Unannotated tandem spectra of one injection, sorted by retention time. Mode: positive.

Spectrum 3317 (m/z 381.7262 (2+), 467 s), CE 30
|m/z|Rel. Int.|
|:---|:---|
|87.0441|14|
|89.0597|100|
|133.0858|50|
|177.1119|17|
|188.1026|17|
|210.1156|13|
|373.2133|22|
|525.2864|21|
|569.3137|36|
|613.3408|23|

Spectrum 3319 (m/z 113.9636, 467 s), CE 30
|m/z|Rel. Int.|
|:---|:---|
|68.3125|100|
|76.8140|20|
|80.3012|20|
|97.4212|41|
|97.4272|40|

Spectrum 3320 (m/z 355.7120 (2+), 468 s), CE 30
|m/z|Rel. Int.|
|:---|:---|
|59.0497|24|
|73.0288|30|
|80.0546|15|
|87.0442|44|
|89.0597|100|
|103.0389|68|
|103.0752|13|
|133.0858|56|
|177.1121|21|
|221.1384|15|

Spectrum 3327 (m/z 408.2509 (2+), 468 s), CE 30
|m/z|Rel. Int.|
|:---|:---|
|70.0657|13|
|73.0289|14|
|87.0440|61|
|89.0597|100|
|103.0388|55|
|131.0705|12|
|133.0857|55|
|177.1125|19|
|360.2057|21|
|382.2189|11|

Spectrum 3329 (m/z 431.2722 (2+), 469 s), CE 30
|m/z|Rel. Int.|
|:---|:---|
|73.0288|12|
|80.0548|7|
|87.0441|100|
|89.0597|77|
|102.0674|6|
|131.0702|11|
|133.0857|40|
|177.1123|12|
|228.6444|7|
|413.7531|17|

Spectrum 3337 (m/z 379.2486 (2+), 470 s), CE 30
|m/z|Rel. Int.|
|:---|:---|
|73.0288|17|
|80.0547|15|
|87.0441|11|
|89.0597|100|
|102.0675|12|
|133.0857|55|
|177.1120|22|
|221.1384|15|
|362.2220|41|
|362.7238|13|

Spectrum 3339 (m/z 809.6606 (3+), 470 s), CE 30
|m/z|Rel. Int.|
|:---|:---|
|263.1425|7|
|803.9894|6|
|804.3237|10|
|809.6616|100|
|1082.9246|6|
|1083.4138|6|
|1083.9216|5|
|1139.4584|8|
|1139.9696|8|
|1140.4508|7|

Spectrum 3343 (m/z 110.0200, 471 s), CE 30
|m/z|Rel. Int.|
|:---|:---|
|65.2596|31|
|68.5021|100|
|97.4239|77|

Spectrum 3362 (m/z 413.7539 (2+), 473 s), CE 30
|m/z|Rel. Int.|
|:---|:---|
|59.0497|31|
|73.0288|15|
|87.0442|100|
|89.0598|92|
|101.0597|14|
|117.0910|13|
|133.0858|45|
|177.1121|18|
|264.0925|13|
|282.1023|24|

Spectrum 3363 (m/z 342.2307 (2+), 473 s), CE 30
|m/z|Rel. Int.|
|:---|:---|
|68.1161|33|
|73.0289|41|
|87.0443|22|
|89.0597|100|
|102.0675|21|
|133.0861|57|
|177.1123|40|
|193.0490|50|
|199.1252|27|
|221.1384|31|

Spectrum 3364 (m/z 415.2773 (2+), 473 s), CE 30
|m/z|Rel. Int.|
|:---|:---|
|68.1617|9|
|73.0288|8|
|86.0967|8|
|87.0442|38|
|89.0598|100|
|103.0390|20|
|133.0858|45|
|177.1123|14|
|767.4672|11|
|784.4899|14|

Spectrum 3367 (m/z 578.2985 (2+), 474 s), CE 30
|m/z|Rel. Int.|
|:---|:---|
|85.0286|100|
|89.0598|28|
|97.0283|28|
|127.0389|38|
|145.0496|77|
|163.0605|32|
|325.1124|28|
|490.3525|46|
|592.3861|30|
|652.4066|76|

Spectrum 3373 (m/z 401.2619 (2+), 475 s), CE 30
|m/z|Rel. Int.|
|:---|:---|
|73.0289|16|
|80.0547|13|
|89.0598|100|
|102.0675|12|
|133.0858|54|
|177.1121|21|
|199.1253|10|
|221.1386|16|
|384.2353|36|
|384.7372|14|

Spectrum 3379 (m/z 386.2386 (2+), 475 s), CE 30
|m/z|Rel. Int.|
|:---|:---|
|59.0498|20|
|73.0289|19|
|87.0442|36|
|89.0598|100|
|103.0390|87|
|103.0753|18|
|133.0859|61|
|177.1122|25|
|221.1385|23|
|369.2122|20|

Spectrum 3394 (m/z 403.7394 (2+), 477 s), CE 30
|m/z|Rel. Int.|
|:---|:---|
|87.0440|13|
|89.0597|100|
|133.0858|50|
|177.1122|17|
|188.1024|15|
|210.1167|15|
|395.2261|36|
|569.3138|23|
|613.3406|23|
|657.3629|16|

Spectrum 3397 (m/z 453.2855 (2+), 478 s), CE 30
|m/z|Rel. Int.|
|:---|:---|
|73.0288|10|
|87.0442|100|
|89.0597|69|
|97.4261|8|
|131.0704|10|
|133.0858|38|
|177.1121|13|
|228.6437|8|
|435.7669|18|
|436.2661|9|

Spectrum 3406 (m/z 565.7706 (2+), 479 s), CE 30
|m/z|Rel. Int.|
|:---|:---|
|121.0646|8|
|161.1324|8|
|457.2053|19|
|526.7546|23|
|527.2551|9|
|535.7604|93|
|536.2617|40|
|536.7629|8|
|556.7663|7|
|565.7709|100|

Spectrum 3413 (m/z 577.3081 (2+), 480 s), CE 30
|m/z|Rel. Int.|
|:---|:---|
|85.0285|36|
|97.0283|23|
|115.0389|16|
|145.0494|20|
|255.2104|18|
|1048.5312|46|
|1049.5349|31|
|1108.5525|100|
|1109.5557|60|
|1110.5592|18|

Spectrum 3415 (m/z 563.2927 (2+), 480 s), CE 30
|m/z|Rel. Int.|
|:---|:---|
|85.0285|68|
|97.0283|50|
|115.0389|45|
|127.0388|31|
|145.0494|56|
|163.0600|34|
|295.1023|38|
|490.3524|54|
|592.3838|49|
|652.4048|100|

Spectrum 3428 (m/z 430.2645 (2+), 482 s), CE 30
|m/z|Rel. Int.|
|:---|:---|
|73.0289|15|
|87.0441|51|
|88.0758|12|
|89.0598|100|
|103.0390|59|
|133.0859|58|
|177.1122|20|
|221.1382|16|
|273.2215|12|
|404.2321|15|

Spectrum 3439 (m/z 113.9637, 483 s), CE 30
|m/z|Rel. Int.|
|:---|:---|
|60.6494|26|
|62.5188|22|
|67.0470|25|
|68.2801|100|
|91.5638|26|
|97.4251|71|

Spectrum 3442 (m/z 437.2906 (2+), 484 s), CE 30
|m/z|Rel. Int.|
|:---|:---|
|67.7734|14|
|73.0288|8|
|87.0441|36|
|89.0597|100|
|97.4247|8|
|103.0388|21|
|133.0858|53|
|177.1122|20|
|811.4901|11|
|828.5155|20|

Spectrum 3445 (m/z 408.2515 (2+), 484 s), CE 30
|m/z|Rel. Int.|
|:---|:---|
|59.0498|14|
|73.0289|16|
|80.0547|14|
|87.0441|34|
|89.0597|100|
|103.0389|80|
|133.0858|57|
|177.1121|23|
|221.1385|15|
|391.2248|17|

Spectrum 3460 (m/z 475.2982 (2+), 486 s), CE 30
|m/z|Rel. Int.|
|:---|:---|
|68.1492|8|
|73.0289|10|
|87.0442|100|
|89.0598|84|
|131.0701|8|
|133.0858|47|
|177.1122|16|
|250.6573|7|
|457.7806|15|
|458.2930|8|

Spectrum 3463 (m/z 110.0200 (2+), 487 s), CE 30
|m/z|Rel. Int.|
|:---|:---|
|67.9733|100|
|67.9773|30|
|70.3704|24|
|97.4261|65|

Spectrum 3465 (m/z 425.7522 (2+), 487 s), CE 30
|m/z|Rel. Int.|
|:---|:---|
|89.0598|100|
|133.0859|49|
|177.1123|18|
|188.1027|15|
|210.1164|17|
|232.1297|21|
|417.2393|26|
|613.3418|21|
|657.3675|22|
|701.3938|15|

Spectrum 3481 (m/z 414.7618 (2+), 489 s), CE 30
|m/z|Rel. Int.|
|:---|:---|
|73.0289|14|
|80.0547|11|
|87.0442|20|
|89.0598|100|
|102.0676|10|
|103.0390|21|
|133.0859|55|
|177.1122|24|
|199.1252|11|
|221.1387|16|

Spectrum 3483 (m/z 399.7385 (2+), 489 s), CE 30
|m/z|Rel. Int.|
|:---|:---|
|59.0497|22|
|68.1233|13|
|73.0288|23|
|87.0441|47|
|89.0597|100|
|102.0672|11|
|103.0389|86|
|103.0751|11|
|133.0858|51|
|177.1120|27|

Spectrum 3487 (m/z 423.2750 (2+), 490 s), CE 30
|m/z|Rel. Int.|
|:---|:---|
|73.0289|15|
|80.0547|13|
|87.0442|13|
|89.0598|100|
|102.0675|12|
|133.0858|55|
|177.1121|21|
|221.1385|15|
|406.2485|28|
|406.7501|12|

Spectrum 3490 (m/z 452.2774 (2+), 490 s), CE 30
|m/z|Rel. Int.|
|:---|:---|
|73.0289|13|
|80.0548|9|
|87.0441|52|
|89.0597|100|
|102.0674|9|
|103.0389|62|
|133.0857|51|
|177.1120|19|
|221.1383|13|
|243.1517|10|

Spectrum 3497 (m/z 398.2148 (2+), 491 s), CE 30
|m/z|Rel. Int.|
|:---|:---|
|59.0497|26|
|73.0289|19|
|87.0441|63|
|89.0597|66|
|103.0389|100|
|103.0750|16|
|133.0857|41|
|147.0651|14|
|177.1122|16|
|337.1060|16|

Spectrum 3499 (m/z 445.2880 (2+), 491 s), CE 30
|m/z|Rel. Int.|
|:---|:---|
|73.0288|14|
|80.0547|12|
|87.0441|12|
|89.0597|100|
|102.0675|11|
|133.0858|60|
|177.1121|22|
|221.1384|15|
|428.2614|24|
|436.7746|10|

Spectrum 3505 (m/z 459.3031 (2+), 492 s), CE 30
|m/z|Rel. Int.|
|:---|:---|
|68.0417|11|
|73.0289|9|
|87.0441|38|
|89.0597|100|
|103.0389|25|
|133.0858|58|
|177.1122|18|
|180.1018|10|
|855.5132|12|
|872.5412|15|

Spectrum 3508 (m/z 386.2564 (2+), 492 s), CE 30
|m/z|Rel. Int.|
|:---|:---|
|73.0288|20|
|80.0546|16|
|89.0597|100|
|102.0674|21|
|133.0859|48|
|177.1120|24|
|193.0494|23|
|221.1385|17|
|340.2092|34|
|369.2300|23|

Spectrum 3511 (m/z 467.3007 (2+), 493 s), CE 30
|m/z|Rel. Int.|
|:---|:---|
|73.0289|11|
|80.0548|15|
|87.0442|24|
|89.0598|100|
|102.0675|10|
|133.0859|59|
|177.1121|20|
|221.1390|14|
|428.2624|22|
|436.7724|15|

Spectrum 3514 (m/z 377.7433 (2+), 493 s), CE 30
|m/z|Rel. Int.|
|:---|:---|
|73.0288|25|
|80.0548|23|
|87.0442|22|
|89.0597|100|
|102.0675|16|
|133.0858|60|
|155.0988|12|
|177.1118|33|
|199.1250|18|
|221.1384|22|

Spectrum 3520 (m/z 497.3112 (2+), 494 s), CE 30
|m/z|Rel. Int.|
|:---|:---|
|73.0290|12|
|80.0548|8|
|87.0442|100|
|89.0598|79|
|102.0674|8|
|131.0703|10|
|133.0860|40|
|177.1120|16|
|250.6573|7|
|479.7932|12|

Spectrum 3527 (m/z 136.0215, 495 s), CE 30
|m/z|Rel. Int.|
|:---|:---|
|51.6633|33|
|136.0215|100|

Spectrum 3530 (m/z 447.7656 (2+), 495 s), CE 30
|m/z|Rel. Int.|
|:---|:---|
|89.0597|100|
|133.0858|54|
|177.1120|20|
|188.1031|15|
|210.1164|13|
|439.2522|32|
|439.7556|15|
|613.3383|16|
|657.3659|25|
|701.3937|22|

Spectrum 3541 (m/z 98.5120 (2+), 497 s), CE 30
|m/z|Rel. Int.|
|:---|:---|
|55.0549|14|
|70.0655|14|
|71.0497|17|
|72.9377|16|
|79.0545|35|
|81.0701|100|
|87.0042|22|
|90.9476|12|
|113.9636|11|
|131.9745|11|

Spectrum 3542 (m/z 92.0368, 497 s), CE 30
|m/z|Rel. Int.|
|:---|:---|
|52.0189|17|
|52.1540|12|
|67.7869|100|
|89.0021|32|

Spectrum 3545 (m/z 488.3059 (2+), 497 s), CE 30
|m/z|Rel. Int.|
|:---|:---|
|73.0289|16|
|87.0441|94|
|89.0597|57|
|101.0597|100|
|103.0389|19|
|131.0704|12|
|133.0858|32|
|177.1120|13|
|471.2802|30|
|488.3110|26|

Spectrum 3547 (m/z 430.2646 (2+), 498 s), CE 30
|m/z|Rel. Int.|
|:---|:---|
|73.0289|15|
|80.0547|11|
|87.0441|34|
|89.0597|100|
|103.0389|78|
|133.0858|52|
|177.1121|20|
|221.1385|14|
|413.2383|11|
|421.7524|10|

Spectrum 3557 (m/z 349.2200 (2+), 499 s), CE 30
|m/z|Rel. Int.|
|:---|:---|
|73.0288|88|
|80.0547|11|
|89.0597|100|
|117.0545|24|
|133.0859|66|
|177.1120|27|
|199.1252|10|
|221.1385|18|
|318.1964|40|
|318.6974|10|

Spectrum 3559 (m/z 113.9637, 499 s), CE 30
|m/z|Rel. Int.|
|:---|:---|
|55.9846|30|
|68.0606|100|
|68.0648|99|
|81.0246|26|

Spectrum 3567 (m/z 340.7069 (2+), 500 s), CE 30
|m/z|Rel. Int.|
|:---|:---|
|59.0498|14|
|73.0288|91|
|80.0548|14|
|87.0444|11|
|89.0597|100|
|102.0673|15|
|117.0545|27|
|133.0858|59|
|177.1119|25|
|221.1390|10|

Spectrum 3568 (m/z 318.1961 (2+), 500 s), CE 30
|m/z|Rel. Int.|
|:---|:---|
|73.0288|25|
|80.0547|17|
|89.0597|100|
|102.0676|16|
|124.0806|9|
|133.0858|42|
|144.0811|8|
|159.0916|14|
|177.1123|17|
|301.1547|20|

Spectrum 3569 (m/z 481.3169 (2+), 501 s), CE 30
|m/z|Rel. Int.|
|:---|:---|
|73.0289|8|
|87.0441|45|
|89.0597|100|
|103.0389|27|
|131.0703|7|
|133.0858|59|
|177.1124|18|
|899.5477|9|
|916.5691|16|
|917.5676|10|

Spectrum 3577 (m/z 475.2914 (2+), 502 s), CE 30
|m/z|Rel. Int.|
|:---|:---|
|70.0656|50|
|72.0813|9|
|87.0442|12|
|89.0598|22|
|103.0390|13|
|120.0807|16|
|133.0858|11|
|219.1491|8|
|229.1549|100|
|230.1580|7|

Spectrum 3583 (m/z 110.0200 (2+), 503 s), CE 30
|m/z|Rel. Int.|
|:---|:---|
|57.3067|21|
|67.8944|61|
|67.8983|100|
|82.2376|19|
|97.4222|81|
|186.2902|24|

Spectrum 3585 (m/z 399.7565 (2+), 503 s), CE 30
|m/z|Rel. Int.|
|:---|:---|
|59.0497|51|
|67.8889|15|
|73.0289|23|
|87.0442|20|
|89.0598|100|
|117.0911|24|
|133.0858|53|
|177.1121|29|
|221.1386|21|
|383.2640|27|

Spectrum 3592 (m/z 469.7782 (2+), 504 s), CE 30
|m/z|Rel. Int.|
|:---|:---|
|89.0597|100|
|133.0858|61|
|177.1120|23|
|188.1031|15|
|210.1164|16|
|461.2656|24|
|461.7671|16|
|657.3671|17|
|701.3937|22|
|745.4200|19|

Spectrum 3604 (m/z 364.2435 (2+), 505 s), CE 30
|m/z|Rel. Int.|
|:---|:---|
|59.0497|100|
|73.0289|16|
|87.0443|15|
|89.0597|96|
|97.4228|14|
|103.0753|82|
|133.0858|57|
|147.1017|21|
|177.1123|23|
|221.1388|16|

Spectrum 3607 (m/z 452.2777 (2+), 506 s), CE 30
|m/z|Rel. Int.|
|:---|:---|
|73.0288|12|
|80.0547|13|
|87.0441|34|
|89.0597|100|
|103.0389|79|
|133.0858|61|
|177.1120|22|
|199.1253|10|
|221.1382|12|
|443.7644|14|

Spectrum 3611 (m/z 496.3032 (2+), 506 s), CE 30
|m/z|Rel. Int.|
|:---|:---|
|73.0290|12|
|87.0442|62|
|89.0598|100|
|103.0390|64|
|131.0702|12|
|133.0859|58|
|147.0653|12|
|177.1123|19|
|221.1383|11|
|456.7727|11|

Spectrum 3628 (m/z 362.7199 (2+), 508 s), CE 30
|m/z|Rel. Int.|
|:---|:---|
|67.9232|14|
|73.0289|100|
|87.0443|11|
|89.0598|94|
|102.0674|11|
|117.0544|12|
|133.0859|48|
|177.1123|25|
|199.1248|12|
|340.2092|12|

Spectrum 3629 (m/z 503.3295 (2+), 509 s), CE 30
|m/z|Rel. Int.|
|:---|:---|
|87.0441|34|
|89.0598|100|
|103.0389|21|
|133.0859|54|
|177.1121|17|
|221.1381|8|
|494.8209|9|
|943.5642|10|
|960.5912|18|
|961.5953|8|

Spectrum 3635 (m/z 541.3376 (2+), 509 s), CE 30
|m/z|Rel. Int.|
|:---|:---|
|80.0546|8|
|87.0441|100|
|89.0597|75|
|102.0675|8|
|131.0701|10|
|133.0858|46|
|177.1122|12|
|228.6446|8|
|514.8148|8|
|523.8178|11|

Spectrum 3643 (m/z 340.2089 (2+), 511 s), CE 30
|m/z|Rel. Int.|
|:---|:---|
|58.0420|7|
|73.0288|29|
|80.0547|19|
|87.0439|10|
|89.0597|100|
|102.0675|15|
|124.0806|7|
|133.0858|56|
|155.0990|10|
|177.1120|19|

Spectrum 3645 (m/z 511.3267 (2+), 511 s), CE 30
|m/z|Rel. Int.|
|:---|:---|
|73.0288|14|
|87.0441|17|
|89.0597|100|
|102.0675|10|
|133.0858|61|
|177.1122|22|
|221.1389|11|
|472.2879|18|
|480.8007|18|
|481.3018|10|

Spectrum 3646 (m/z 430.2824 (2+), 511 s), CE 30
|m/z|Rel. Int.|
|:---|:---|
|73.0288|25|
|80.0546|23|
|87.0441|18|
|89.0597|100|
|102.0676|17|
|133.0857|63|
|177.1121|22|
|193.0495|30|
|221.1386|22|
|384.2349|22|

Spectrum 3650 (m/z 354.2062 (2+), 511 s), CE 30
|m/z|Rel. Int.|
|:---|:---|
|59.0497|34|
|73.0289|73|
|80.0548|28|
|87.0442|17|
|89.0597|100|
|102.0675|24|
|117.0549|35|
|133.0858|74|
|146.0941|17|
|177.1122|31|

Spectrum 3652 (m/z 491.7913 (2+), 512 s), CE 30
|m/z|Rel. Int.|
|:---|:---|
|89.0597|100|
|133.0858|56|
|177.1121|18|
|210.1157|13|
|232.1293|18|
|483.2779|30|
|657.3640|14|
|701.3940|14|
|745.4175|20|
|789.4451|19|

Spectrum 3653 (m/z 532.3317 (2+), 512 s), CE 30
|m/z|Rel. Int.|
|:---|:---|
|87.0441|76|
|89.0597|52|
|101.0597|100|
|103.0389|14|
|131.0700|10|
|133.0858|35|
|177.1116|11|
|457.2641|8|
|515.3045|31|
|532.3356|38|

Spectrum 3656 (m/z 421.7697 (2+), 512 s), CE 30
|m/z|Rel. Int.|
|:---|:---|
|67.9212|18|
|73.0289|27|
|80.0546|22|
|87.0439|20|
|89.0598|100|
|102.0673|17|
|133.0857|58|
|177.1124|31|
|199.1255|17|
|221.1388|30|

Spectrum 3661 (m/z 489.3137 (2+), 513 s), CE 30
|m/z|Rel. Int.|
|:---|:---|
|73.0289|14|
|80.0548|11|
|87.0442|13|
|89.0598|100|
|102.0676|11|
|133.0859|61|
|177.1122|23|
|221.1386|16|
|472.2881|16|
|480.8013|17|

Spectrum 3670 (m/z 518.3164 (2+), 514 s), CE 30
|m/z|Rel. Int.|
|:---|:---|
|87.0442|57|
|89.0598|100|
|97.4221|15|
|103.0390|65|
|131.0703|15|
|133.0859|66|
|147.0652|14|
|177.1122|20|
|221.1385|15|
|478.7855|15|

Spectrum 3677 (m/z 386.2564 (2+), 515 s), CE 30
|m/z|Rel. Int.|
|:---|:---|
|59.0497|72|
|73.0289|12|
|89.0597|100|
|103.0752|75|
|133.0858|53|
|147.1016|20|
|177.1119|22|
|221.1379|16|
|377.7436|24|
|378.2420|12|

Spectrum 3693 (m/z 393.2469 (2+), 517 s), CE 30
|m/z|Rel. Int.|
|:---|:---|
|73.0289|100|
|80.0548|12|
|86.0966|9|
|87.0442|13|
|89.0598|95|
|133.0858|52|
|177.1121|23|
|221.1381|16|
|362.2224|44|
|362.7258|11|

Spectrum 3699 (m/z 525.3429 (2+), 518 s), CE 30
|m/z|Rel. Int.|
|:---|:---|
|73.0289|7|
|87.0442|27|
|89.0598|100|
|103.0390|11|
|133.0859|56|
|177.1123|19|
|221.1384|9|
|516.8283|11|
|1004.6217|19|
|1005.6238|9|

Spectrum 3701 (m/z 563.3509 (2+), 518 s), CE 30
|m/z|Rel. Int.|
|:---|:---|
|80.0547|8|
|87.0442|100|
|89.0598|76|
|131.0704|12|
|133.0859|46|
|177.1121|18|
|250.6571|8|
|536.8318|8|
|545.8333|11|
|563.3558|15|

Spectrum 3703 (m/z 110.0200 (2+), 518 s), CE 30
|m/z|Rel. Int.|
|:---|:---|
|54.2841|24|
|68.2309|46|
|68.2348|100|
|71.8623|23|
|97.4259|46|
|130.9872|22|
|144.4143|22|
|157.3185|23|
|178.0858|25|
|187.4324|22|

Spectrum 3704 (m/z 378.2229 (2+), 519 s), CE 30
|m/z|Rel. Int.|
|:---|:---|
|59.0498|30|
|68.2114|28|
|73.0289|100|
|87.0443|40|
|89.0598|93|
|103.0389|48|
|117.0546|50|
|133.0859|40|
|177.1122|18|
|347.1991|39|

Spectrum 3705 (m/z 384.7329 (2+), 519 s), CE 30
|m/z|Rel. Int.|
|:---|:---|
|73.0289|99|
|80.0547|12|
|87.0441|13|
|89.0598|100|
|101.0598|12|
|117.0547|13|
|133.0859|56|
|177.1119|25|
|199.1250|12|
|362.2221|11|

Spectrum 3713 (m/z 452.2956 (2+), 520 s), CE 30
|m/z|Rel. Int.|
|:---|:---|
|73.0289|24|
|80.0547|24|
|87.0442|19|
|89.0597|100|
|102.0674|23|
|133.0858|60|
|177.1117|25|
|199.1247|13|
|221.1384|19|
|243.1514|13|

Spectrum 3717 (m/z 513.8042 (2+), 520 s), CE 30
|m/z|Rel. Int.|
|:---|:---|
|87.0441|22|
|89.0598|100|
|97.4233|18|
|99.5598|13|
|133.0858|60|
|177.1129|18|
|505.2903|16|
|657.3614|12|
|745.4139|16|
|789.4457|15|

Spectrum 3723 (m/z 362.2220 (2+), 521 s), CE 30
|m/z|Rel. Int.|
|:---|:---|
|67.9213|8|
|73.0288|26|
|80.0546|14|
|87.0441|12|
|89.0597|100|
|102.0676|12|
|124.0807|10|
|133.0858|56|
|155.0993|8|
|177.1120|24|

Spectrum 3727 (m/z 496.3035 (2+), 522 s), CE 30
|m/z|Rel. Int.|
|:---|:---|
|73.0288|13|
|87.0441|37|
|89.0597|100|
|103.0389|84|
|131.0704|9|
|133.0858|59|
|177.1121|22|
|221.1383|12|
|487.7901|19|
|488.2912|9|

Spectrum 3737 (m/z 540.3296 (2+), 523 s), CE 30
|m/z|Rel. Int.|
|:---|:---|
|87.0441|50|
|89.0597|100|
|103.0389|63|
|131.0702|9|
|133.0858|62|
|147.0651|10|
|177.1120|21|
|221.1380|12|
|229.6519|12|
|522.8135|12|

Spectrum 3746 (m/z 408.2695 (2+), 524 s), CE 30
|m/z|Rel. Int.|
|:---|:---|
|59.0498|67|
|68.1624|13|
|73.0288|12|
|87.0443|12|
|89.0598|100|
|103.0753|65|
|133.0858|45|
|147.1017|22|
|177.1127|16|
|399.7578|21|

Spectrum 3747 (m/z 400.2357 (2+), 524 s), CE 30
|m/z|Rel. Int.|
|:---|:---|
|59.0498|71|
|67.8990|16|
|73.0289|88|
|87.0441|50|
|89.0598|100|
|103.0390|30|
|103.0753|44|
|117.0547|14|
|133.0860|54|
|177.1123|21|

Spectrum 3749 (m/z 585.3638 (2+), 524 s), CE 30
|m/z|Rel. Int.|
|:---|:---|
|87.0442|100|
|89.0598|76|
|131.0703|14|
|133.0860|52|
|177.1121|17|
|221.1380|9|
|250.6572|8|
|558.8433|9|
|567.8457|14|
|585.3699|9|

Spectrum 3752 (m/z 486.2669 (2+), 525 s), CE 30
|m/z|Rel. Int.|
|:---|:---|
|73.0290|18|
|87.0442|53|
|89.0598|66|
|103.0390|100|
|103.0754|13|
|131.0705|11|
|133.0859|41|
|177.1119|18|
|191.0919|9|
|349.1407|14|

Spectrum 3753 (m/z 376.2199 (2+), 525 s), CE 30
|m/z|Rel. Int.|
|:---|:---|
|59.0498|55|
|67.8568|26|
|73.0288|35|
|89.0598|100|
|117.0547|95|
|120.0808|58|
|133.0859|62|
|166.0864|24|
|177.1119|30|
|211.1077|35|

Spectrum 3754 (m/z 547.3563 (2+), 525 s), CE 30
|m/z|Rel. Int.|
|:---|:---|
|87.0442|28|
|89.0598|100|
|103.0390|7|
|133.0859|63|
|177.1123|22|
|538.8438|17|
|547.3595|10|
|1031.6193|7|
|1048.6482|20|
|1049.6511|9|

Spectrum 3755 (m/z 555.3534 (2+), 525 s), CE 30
|m/z|Rel. Int.|
|:---|:---|
|80.0548|10|
|87.0441|19|
|89.0598|100|
|102.0676|8|
|133.0859|66|
|177.1123|24|
|221.1385|12|
|516.3152|8|
|524.8275|23|
|525.3296|11|

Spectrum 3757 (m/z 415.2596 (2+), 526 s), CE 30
|m/z|Rel. Int.|
|:---|:---|
|73.0288|100|
|80.0547|12|
|87.0442|12|
|89.0597|98|
|97.4248|11|
|133.0858|58|
|177.1121|21|
|221.1382|14|
|384.2354|28|
|384.7353|11|

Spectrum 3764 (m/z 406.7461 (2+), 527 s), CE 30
|m/z|Rel. Int.|
|:---|:---|
|67.8716|10|
|73.0288|100|
|87.0441|13|
|89.0597|91|
|124.0809|8|
|133.0858|45|
|177.1121|26|
|199.1247|9|
|221.1386|14|
|384.2353|16|

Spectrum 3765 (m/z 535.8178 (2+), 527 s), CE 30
|m/z|Rel. Int.|
|:---|:---|
|87.0441|17|
|89.0597|100|
|133.0858|68|
|177.1122|28|
|188.1029|16|
|210.1164|18|
|527.3056|27|
|745.4204|17|
|789.4427|18|
|833.4701|16|

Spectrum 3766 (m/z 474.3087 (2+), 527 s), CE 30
|m/z|Rel. Int.|
|:---|:---|
|73.0288|22|
|80.0547|18|
|87.0441|20|
|89.0597|100|
|102.0675|16|
|133.0858|60|
|177.1121|25|
|193.0495|39|
|221.1383|27|
|237.0757|73|

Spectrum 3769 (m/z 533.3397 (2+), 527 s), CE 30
|m/z|Rel. Int.|
|:---|:---|
|80.0547|9|
|87.0441|16|
|89.0597|100|
|102.0674|9|
|133.0857|66|
|177.1119|24|
|221.1384|15|
|516.3132|12|
|524.8267|22|
|525.3282|11|

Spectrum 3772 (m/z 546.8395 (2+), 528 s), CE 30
|m/z|Rel. Int.|
|:---|:---|
|80.0547|8|
|87.0441|24|
|89.0597|100|
|101.0597|9|
|103.0389|8|
|133.0858|65|
|177.1120|26|
|199.1255|9|
|221.1383|13|
|243.1516|7|

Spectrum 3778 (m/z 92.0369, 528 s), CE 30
|m/z|Rel. Int.|
|:---|:---|
|52.0189|52|
|67.9107|100|
|89.0022|50|

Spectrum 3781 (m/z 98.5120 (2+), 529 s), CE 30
|m/z|Rel. Int.|
|:---|:---|
|55.0549|13|
|57.9353|11|
|67.8366|25|
|67.8406|23|
|70.0655|14|
|72.9376|19|
|79.0546|40|
|81.0700|100|
|87.0041|27|
|113.9639|16|

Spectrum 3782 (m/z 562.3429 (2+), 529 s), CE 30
|m/z|Rel. Int.|
|:---|:---|
|80.0547|11|
|87.0441|66|
|89.0597|100|
|103.0389|67|
|131.0703|11|
|133.0858|58|
|177.1121|26|
|221.1384|14|
|544.8271|17|
|562.3434|16|

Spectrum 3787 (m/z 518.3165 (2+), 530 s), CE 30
|m/z|Rel. Int.|
|:---|:---|
|73.0288|13|
|80.0548|12|
|87.0441|41|
|89.0597|100|
|102.0674|9|
|103.0389|82|
|133.0859|65|
|177.1120|25|
|221.1386|9|
|509.8037|18|

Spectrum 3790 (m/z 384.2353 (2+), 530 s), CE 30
|m/z|Rel. Int.|
|:---|:---|
|73.0289|26|
|80.0547|19|
|87.0441|12|
|89.0598|100|
|102.0675|12|
|133.0858|52|
|155.0990|8|
|177.1123|30|
|199.1254|12|
|221.1382|11|

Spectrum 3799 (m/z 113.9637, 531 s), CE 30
|m/z|Rel. Int.|
|:---|:---|
|53.4363|15|
|53.9119|14|
|67.8670|100|
|74.1463|13|
|97.4209|29|
|97.4266|45|

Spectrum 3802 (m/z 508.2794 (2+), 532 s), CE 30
|m/z|Rel. Int.|
|:---|:---|
|73.0289|16|
|80.0547|9|
|87.0442|59|
|89.0598|72|
|103.0390|100|
|129.0545|8|
|131.0704|11|
|133.0858|42|
|147.0652|10|
|177.1124|16|

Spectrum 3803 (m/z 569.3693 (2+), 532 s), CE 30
|m/z|Rel. Int.|
|:---|:---|
|87.0442|30|
|89.0598|100|
|103.0389|8|
|133.0859|67|
|177.1122|23|
|221.1389|9|
|560.8566|13|
|561.3602|9|
|569.3718|15|
|1092.6715|19|

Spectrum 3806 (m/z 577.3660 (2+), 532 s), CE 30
|m/z|Rel. Int.|
|:---|:---|
|80.0548|9|
|87.0441|22|
|89.0598|100|
|133.0859|70|
|177.1122|26|
|221.1386|14|
|229.6518|10|
|538.3275|10|
|546.8400|21|
|568.8522|9|

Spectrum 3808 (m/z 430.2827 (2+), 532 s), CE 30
|m/z|Rel. Int.|
|:---|:---|
|67.8489|21|
|73.0289|16|
|87.0443|19|
|89.0598|100|
|97.4256|12|
|103.0753|78|
|133.0859|66|
|147.1018|27|
|177.1122|16|
|421.7705|31|

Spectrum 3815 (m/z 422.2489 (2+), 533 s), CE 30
|m/z|Rel. Int.|
|:---|:---|
|59.0498|42|
|73.0289|98|
|87.0442|42|
|89.0598|100|
|103.0390|44|
|103.0754|32|
|117.0550|15|
|133.0859|46|
|177.1119|19|
|404.7295|19|

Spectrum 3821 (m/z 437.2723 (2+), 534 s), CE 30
|m/z|Rel. Int.|
|:---|:---|
|73.0288|100|
|80.0546|11|
|87.0440|15|
|89.0597|96|
|102.0675|10|
|133.0857|55|
|177.1121|16|
|221.1385|15|
|406.2479|24|
|414.7619|14|

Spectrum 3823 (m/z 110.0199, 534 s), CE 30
|m/z|Rel. Int.|
|:---|:---|
|51.2863|14|
|67.9367|100|
|69.7767|14|
|74.5743|15|
|83.0555|16|
|97.4214|33|

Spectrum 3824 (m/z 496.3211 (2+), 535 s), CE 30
|m/z|Rel. Int.|
|:---|:---|
|73.0288|26|
|80.0546|14|
|87.0442|22|
|89.0597|100|
|102.0675|18|
|104.1069|29|
|133.0858|59|
|177.1120|28|
|184.0733|85|
|221.1388|20|

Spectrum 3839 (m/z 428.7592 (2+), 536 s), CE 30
|m/z|Rel. Int.|
|:---|:---|
|73.0289|100|
|80.0547|12|
|87.0441|14|
|89.0598|95|
|102.0675|12|
|117.0547|11|
|124.0808|10|
|133.0859|52|
|177.1122|24|
|221.1386|12|

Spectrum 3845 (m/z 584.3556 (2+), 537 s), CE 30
|m/z|Rel. Int.|
|:---|:---|
|87.0442|49|
|89.0598|100|
|103.0390|66|
|133.0859|65|
|147.0653|11|
|177.1121|21|
|221.1383|10|
|566.8384|16|
|567.3388|12|
|584.3575|20|

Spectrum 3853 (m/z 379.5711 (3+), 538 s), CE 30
|m/z|Rel. Int.|
|:---|:---|
|80.0548|21|
|87.0442|11|
|89.0598|100|
|102.0676|21|
|124.0809|13|
|133.0859|70|
|155.0990|11|
|177.1122|35|
|199.1254|11|
|221.1381|10|

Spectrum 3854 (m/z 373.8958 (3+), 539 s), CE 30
|m/z|Rel. Int.|
|:---|:---|
|80.0547|28|
|87.0442|13|
|89.0598|100|
|102.0676|30|
|124.0806|17|
|133.0859|73|
|146.0938|8|
|155.0992|13|
|177.1122|35|
|221.1388|9|

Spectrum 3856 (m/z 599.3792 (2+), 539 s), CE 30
|m/z|Rel. Int.|
|:---|:---|
|87.0442|22|
|89.0598|100|
|102.0676|10|
|133.0859|69|
|177.1123|28|
|221.1391|13|
|229.6519|10|
|568.8542|16|
|569.3548|9|
|590.8675|11|

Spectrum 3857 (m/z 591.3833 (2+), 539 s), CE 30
|m/z|Rel. Int.|
|:---|:---|
|87.0442|24|
|89.0598|100|
|103.0389|8|
|117.0912|5|
|131.0703|6|
|133.0859|66|
|177.1121|24|
|221.1386|11|
|582.8682|12|
|1136.7024|12|

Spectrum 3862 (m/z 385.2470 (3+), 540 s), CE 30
|m/z|Rel. Int.|
|:---|:---|
|80.0547|25|
|87.0442|29|
|89.0597|100|
|97.4271|25|
|102.0675|21|
|133.0858|72|
|155.0991|14|
|177.1123|27|
|199.1253|15|
|221.1382|20|

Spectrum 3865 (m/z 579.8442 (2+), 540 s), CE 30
|m/z|Rel. Int.|
|:---|:---|
|87.0439|17|
|89.0597|100|
|133.0858|66|
|177.1122|24|
|193.0492|13|
|237.0761|17|
|570.8590|14|
|571.3333|27|
|579.8448|22|
|877.4989|15|

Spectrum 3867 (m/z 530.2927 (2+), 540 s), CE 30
|m/z|Rel. Int.|
|:---|:---|
|87.0441|53|
|89.0597|59|
|102.0674|8|
|103.0389|100|
|103.0752|11|
|131.0703|11|
|133.0858|36|
|147.0652|14|
|177.1124|16|
|221.1379|9|

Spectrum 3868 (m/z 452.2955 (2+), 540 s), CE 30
|m/z|Rel. Int.|
|:---|:---|
|67.8224|21|
|73.0289|17|
|87.0441|16|
|89.0598|100|
|103.0753|68|
|133.0858|50|
|147.1017|22|
|177.1118|20|
|214.6464|12|
|443.7818|25|

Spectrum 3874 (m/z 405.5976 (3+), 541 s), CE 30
|m/z|Rel. Int.|
|:---|:---|
|87.0442|21|
|89.0597|100|
|102.0675|22|
|117.0545|14|
|124.0805|11|
|133.0858|78|
|155.0992|7|
|177.1122|36|
|199.1251|13|
|221.1381|17|

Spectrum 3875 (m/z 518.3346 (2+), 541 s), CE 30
|m/z|Rel. Int.|
|:---|:---|
|73.0288|12|
|80.0547|9|
|87.0441|10|
|89.0597|59|
|133.0858|36|
|149.0234|15|
|177.1118|16|
|193.0494|77|
|221.1383|10|
|237.0757|100|

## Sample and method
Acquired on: Thermo Scientific Q Exactive Plus
